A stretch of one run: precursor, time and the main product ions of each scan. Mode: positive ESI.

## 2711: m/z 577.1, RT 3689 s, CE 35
221.2 ... 238
267.1 ... 86
281.2 ... 263
355.0 ... 276
401.0 ... 87
415.0 ... 301
447.3 ... 231
517.9 ... 199
521.4 ... 105
530.7 ... 168
558.7 ... 1000
559.3 ... 656
566.9 ... 125
568.6 ... 106

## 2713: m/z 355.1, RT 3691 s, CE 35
267.1 ... 1000
285.0 ... 133
337.1 ... 43
339.2 ... 33

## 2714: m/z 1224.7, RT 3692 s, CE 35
803.9 ... 353
845.5 ... 460
851.9 ... 1000
871.8 ... 410
884.7 ... 318
978.8 ... 353
1008.6 ... 585
1017.4 ... 331
1094.4 ... 665
1142.1 ... 644
1170.9 ... 804
1178.3 ... 954
1183.5 ... 480
1199.3 ... 636

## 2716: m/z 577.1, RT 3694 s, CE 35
221.2 ... 210
267.1 ... 73
281.1 ... 257
355.1 ... 210
415.1 ... 85
488.8 ... 137
514.1 ... 60
518.0 ... 210
530.9 ... 245
532.2 ... 112
539.0 ... 56
556.7 ... 96
558.8 ... 1000
560.3 ... 57

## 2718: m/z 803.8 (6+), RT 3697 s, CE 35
744.8 ... 290
760.0 ... 530
766.1 ... 375
775.8 ... 376
777.5 ... 298
779.3 ... 1000
782.3 ... 839
784.6 ... 668
785.8 ... 511
855.3 ... 294
857.2 ... 832
889.4 ... 359
904.1 ... 447
938.6 ... 521

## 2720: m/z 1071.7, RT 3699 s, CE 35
923.3 ... 371
961.5 ... 405
974.7 ... 311
999.7 ... 424
1001.6 ... 423
1005.6 ... 377
1012.0 ... 387
1043.9 ... 426
1046.0 ... 487
1047.0 ... 310
1047.7 ... 423
1049.9 ... 1000
1052.9 ... 475
1054.3 ... 529

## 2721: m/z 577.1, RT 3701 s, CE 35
221.1 ... 199
281.0 ... 170
355.1 ... 320
415.1 ... 185
482.8 ... 82
489.2 ... 72
517.3 ... 128
518.0 ... 209
530.7 ... 166
531.4 ... 98
540.9 ... 120
556.9 ... 108
558.9 ... 1000
576.8 ... 124

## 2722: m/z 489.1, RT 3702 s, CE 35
401.1 ... 1000
417.7 ... 35
418.6 ... 33
429.4 ... 62
430.2 ... 89
442.4 ... 72
443.2 ... 33
445.2 ... 26
447.8 ... 56
451.0 ... 31
469.1 ... 66
470.9 ... 477
472.0 ... 90
488.9 ... 45

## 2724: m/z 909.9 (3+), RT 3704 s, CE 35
781.9 ... 395
837.3 ... 256
863.3 ... 304
879.2 ... 901
891.8 ... 342
893.7 ... 309
895.1 ... 496
994.5 ... 345
1020.3 ... 285
1025.6 ... 1000
1026.4 ... 558
1046.0 ... 810
1078.9 ... 351
1085.3 ... 334

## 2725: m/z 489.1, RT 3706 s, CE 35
401.1 ... 1000
404.1 ... 26
418.1 ... 22
429.9 ... 93
442.9 ... 52
452.4 ... 42
453.2 ... 22
468.5 ... 34
469.2 ... 28
470.9 ... 352
472.4 ... 32

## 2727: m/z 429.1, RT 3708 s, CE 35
318.9 ... 46
341.0 ... 1000
358.0 ... 42
358.7 ... 82
382.8 ... 20
410.8 ... 104

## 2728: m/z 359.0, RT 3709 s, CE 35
268.1 ... 52
269.1 ... 126
270.0 ... 217
271.0 ... 79
286.9 ... 32
299.8 ... 33
314.7 ... 44
318.0 ... 90
326.9 ... 49
339.1 ... 29
340.5 ... 215
341.1 ... 1000
342.1 ... 26
343.0 ... 29

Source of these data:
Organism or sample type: Homo sapiens
MS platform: Thermo LTQ XL
Study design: In-gel proteomic characterization of pooled exercise-induced sweat to deepen coverage of the sweat protein content. Pooled sweat was separated on two SDS-PAGE gels with different loading (peptide-based vs protein-based), and gel slices were analysed.
Preparation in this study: Sweat pooled, frozen, lyophilized; SDS-PAGE in 2 gels (175 ug peptides or 2 ug protein), slices excised, in-gel digested, reversed-phase nanoLC-MS/MS (Easy-Spray PepMap) on LTQ XL.
Sample: treatment: exercise on treadmill; method: gel loaded with 2ug_Protein; fraction: gel slice P; material: sweat
Data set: The in-gel proteomic characterization of exercise-induced sweat - (part III)
